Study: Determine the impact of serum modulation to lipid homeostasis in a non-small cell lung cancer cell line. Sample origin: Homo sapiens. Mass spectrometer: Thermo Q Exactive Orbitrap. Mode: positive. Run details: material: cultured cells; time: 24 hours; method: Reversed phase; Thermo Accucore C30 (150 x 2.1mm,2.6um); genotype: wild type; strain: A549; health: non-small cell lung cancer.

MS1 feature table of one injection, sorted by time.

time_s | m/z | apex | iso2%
1058 | 704.210 | 1.8e5 | -
1058 | 814.583 | 1.5e5 | -
1058 | 494.475 | 1.5e5 | -
1058 | 817.591 | 4.7e5 | 75
1058 | 700.571 | 3.1e5 | -
1058 | 732.270 | 2.1e5 | -
1058 | 805.586 | 2.0e5 | 110
1058 | 324.201 | 1.8e5 | -
1058 | 463.129 | 1.7e5 | -
1058 | 924.267 | 1.6e5 | -
1058 | 812.234 | 1.5e5 | -
1059 | 804.548 | 1.0e6 | -
1059 | 796.260 | 7.8e5 | -
1059 | 341.098 | 1.1e5 | -
1059 | 336.310 | 2.3e5 | -
1059 | 749.295 | 2.2e5 | -
1059 | 810.648 | 1.6e5 | -
1059 | 556.440 | 1.5e5 | -
1059 | 429.087 | 1.4e5 | -
1060 | 815.585 | 3.7e5 | -
1060 | 820.522 | 1.8e5 | -
1060 | 862.612 | 1.7e5 | -
1060 | 802.577 | 1.3e5 | -
1061 | 817.613 | 8.5e5 | -
1061 | 829.653 | 4.9e5 | -
1061 | 858.598 | 1.7e5 | -
1061 | 830.565 | 7.1e5 | -
1061 | 729.535 | 3.1e5 | -
1061 | 581.491 | 2.6e5 | -
1061 | 752.520 | 1.8e5 | -
1061 | 778.534 | 1.5e5 | -
1062 | 818.617 | 9.5e5 | -
1062 | 731.542 | 5.5e5 | -
1062 | 688.196 | 1.2e5 | -
1062 | 816.610 | 6.1e5 | -
1062 | 762.410 | 2.9e5 | -
1062 | 672.488 | 2.2e5 | -
1062 | 348.200 | 1.3e5 | -
1062 | 512.414 | 1.2e5 | -
1063 | 833.573 | 7.0e5 | -
